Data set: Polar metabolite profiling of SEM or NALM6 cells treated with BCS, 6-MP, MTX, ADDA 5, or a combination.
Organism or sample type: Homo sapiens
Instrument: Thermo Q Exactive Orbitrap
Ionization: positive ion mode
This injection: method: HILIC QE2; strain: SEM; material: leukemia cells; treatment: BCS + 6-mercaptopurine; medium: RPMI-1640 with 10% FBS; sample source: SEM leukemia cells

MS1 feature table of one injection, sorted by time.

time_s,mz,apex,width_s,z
594,244.081,1.7e5,12,-
594,229.199,1.5e5,15,-
596,460.074,2.4e5,34,-
596,616.170,2.0e5,20,-
596,164.067,1.9e5,51,-
596,234.097,1.7e5,28,-
596,837.145,1.4e5,9,-
596,118.050,1.3e5,16,-
597,310.113,7.2e5,34,-
597,309.079,2.6e5,13,-
597,430.036,2.6e5,12,-
597,340.989,2.2e5,12,-
597,311.050,1.6e5,13,-
597,126.266,1.5e5,10,-
597,199.144,1.4e5,25,-
597,198.185,1.3e5,7,-
599,437.092,7.3e5,20,-
599,560.078,3.5e5,12,-
599,530.055,3.2e5,16,-
599,184.005,2.9e5,13,-
599,355.011,2.3e5,10,-
599,130.053,1.9e5,7,-
599,250.998,1.7e5,16,-
599,981.142,1.4e5,12,-
599,308.071,1.2e5,12,-
599,190.108,1.2e5,15,-
600,140.011,1.3e6,13,-
600,86.096,3.7e5,20,-
600,272.999,3.7e5,13,-
600,155.010,2.4e5,12,-
600,328.124,2.2e5,18,-
600,529.048,2.1e5,15,-
600,397.069,2.0e5,10,-
600,413.064,1.4e5,13,-
602,261.071,1.3e6,16,1
602,196.060,7.9e5,20,-
602,315.080,6.9e5,10,-
602,279.082,5.0e5,16,-
602,345.034,4.3e5,10,-
602,528.055,4.1e5,18,-
602,376.026,3.8e5,15,-
602,336.140,2.7e5,13,-
602,356.086,2.3e5,13,-
602,398.081,2.3e5,9,-
602,378.068,2.2e5,22,-
602,197.092,2.0e5,45,-
602,191.164,1.6e5,20,-
602,433.330,1.5e5,26,-
602,264.108,1.4e5,13,-
602,118.065,1.3e5,20,-
603,195.003,1.5e6,15,-
603,321.045,5.6e5,16,-
603,421.108,3.2e5,48,-
603,194.066,3.1e5,39,-
603,543.025,2.6e5,16,-
603,499.063,1.4e5,22,-
603,367.016,1.3e5,7,-
605,459.070,1.2e6,34,-
605,602.156,6.2e5,15,1
605,187.024,2.8e5,13,-
605,649.093,2.1e5,13,-
605,401.070,1.3e5,13,-
605,125.024,1.3e5,15,-
606,144.066,1.3e6,29,-
606,448.047,5.2e5,12,-
606,277.055,3.8e5,18,-
606,143.034,2.4e5,38,-
606,180.066,2.2e5,18,-
606,184.046,2.0e5,15,-
606,274.103,1.7e5,26,-
608,489.114,1.1e6,12,1
608,280.102,8.2e5,22,-
608,321.054,5.6e5,16,-
608,216.087,3.3e5,20,-
608,227.066,2.2e5,39,-
608,213.087,2.1e5,18,-
608,320.074,2.1e5,10,-
608,132.121,2.0e5,25,-
608,243.061,1.9e5,26,-
608,215.102,1.8e5,15,-
608,329.048,1.7e5,20,-
608,155.081,1.7e5,28,-
608,129.066,1.6e5,32,-
608,90.091,1.6e5,32,-
608,216.985,1.4e5,9,-
609,177.087,7.0e5,25,-
609,158.154,5.9e5,112,-
609,292.113,3.4e5,19,-
609,74.023,3.0e5,13,-
609,255.061,1.9e5,10,-
609,380.082,1.7e5,53,-
609,304.102,1.5e5,20,-
610,335.058,3.1e5,19,-
610,175.071,2.7e5,28,-
610,170.096,2.5e5,628,-
610,760.582,1.6e5,13,-
610,338.084,1.5e5,15,-
612,245.113,8.7e5,15,-
612,148.054,3.1e5,16,-
612,289.103,2.8e5,12,-
612,450.018,2.7e5,22,-
612,184.141,2.3e5,25,-
612,273.119,1.6e5,12,-
612,149.071,1.3e5,16,-
612,149.067,1.3e5,12,-
612,167.045,1.2e5,10,-
613,114.091,9.4e5,42,-
613,265.103,7.4e5,31,-
613,437.140,3.0e5,15,-
613,166.056,2.9e5,13,-
613,384.093,2.7e5,13,-
613,399.250,1.6e5,35,-
613,73.028,1.2e5,13,-
613,329.005,1.2e5,9,-
615,98.984,1.2e6,16,-
615,773.151,5.0e5,10,-
615,415.080,2.0e5,28,-
615,178.159,1.6e5,31,-
616,167.068,1.1e6,18,-
616,103.039,3.0e5,19,-
616,228.050,2.3e5,44,-
616,299.087,1.6e5,13,-
616,124.039,1.6e5,26,-
616,274.092,1.6e5,26,-
616,407.129,1.3e5,25,-
618,138.055,1.2e6,16,-
618,351.103,1.0e6,31,-
618,72.044,8.0e5,16,-
618,405.009,5.1e5,12,-
618,260.053,4.0e5,10,-
618,360.092,1.7e5,63,-
618,400.086,1.2e5,10,-
619,545.049,7.8e5,12,-
619,166.061,7.5e5,18,-
619,365.118,6.7e5,20,-
619,248.076,5.1e5,41,-
619,449.104,4.6e5,26,-
619,150.065,4.0e5,17,-
619,615.153,3.9e5,12,-
619,356.129,3.4e5,16,-
619,166.085,3.2e5,19,-
619,100.039,2.8e5,22,-
619,256.030,2.6e5,20,-
619,652.052,2.6e5,12,-
619,143.045,2.1e5,96,-
619,625.114,1.9e5,12,-
619,420.112,1.2e5,9,-
621,224.076,1.2e6,29,-
621,630.070,1.1e6,15,1
621,157.013,9.4e5,16,-
621,197.056,3.0e5,19,-
621,366.084,2.9e5,15,-
621,324.058,2.7e5,13,-
621,160.006,2.6e5,20,-
621,426.991,2.5e5,16,-
621,168.065,2.4e5,32,-
621,472.129,2.2e5,13,-
621,118.050,2.1e5,31,-
621,259.056,1.9e5,19,-
621,392.118,1.8e5,23,-
621,178.123,1.8e5,39,-
621,550.125,1.6e5,12,-
621,167.034,1.5e5,66,-
621,463.119,1.5e5,9,-
621,314.086,1.5e5,10,-
622,175.024,6.4e5,15,-
622,129.018,5.6e5,18,-
622,211.045,5.2e5,15,-
622,276.118,4.8e5,17,-
622,309.092,4.0e5,20,-
622,216.050,3.2e5,19,-
622,420.098,2.8e5,10,-
622,255.064,2.6e5,10,-
622,427.087,2.2e5,18,-
622,411.124,1.9e5,37,-
622,577.090,1.8e5,9,-
622,469.130,1.7e5,13,-
622,298.077,1.6e5,9,-
622,422.128,1.3e5,15,-
624,132.029,8.2e5,16,-
624,360.113,5.3e5,16,-
624,254.087,4.8e5,20,-
624,209.077,4.0e5,25,-
624,193.034,3.8e5,12,-
624,148.054,3.0e5,20,-
624,275.076,2.0e5,31,-
624,325.076,1.8e5,20,-
624,189.087,1.6e5,13,-
624,198.040,1.5e5,17,-
624,233.065,1.5e5,10,-
624,295.085,1.5e5,20,-
624,315.082,1.4e5,86,-
624,410.129,1.4e5,18,-
624,229.082,1.4e5,19,-
624,373.087,1.3e5,13,-
625,156.029,1.4e6,16,-
625,128.034,1.4e6,22,-
625,131.034,9.9e5,20,-
625,215.016,8.4e5,16,-
625,365.068,8.1e5,20,-
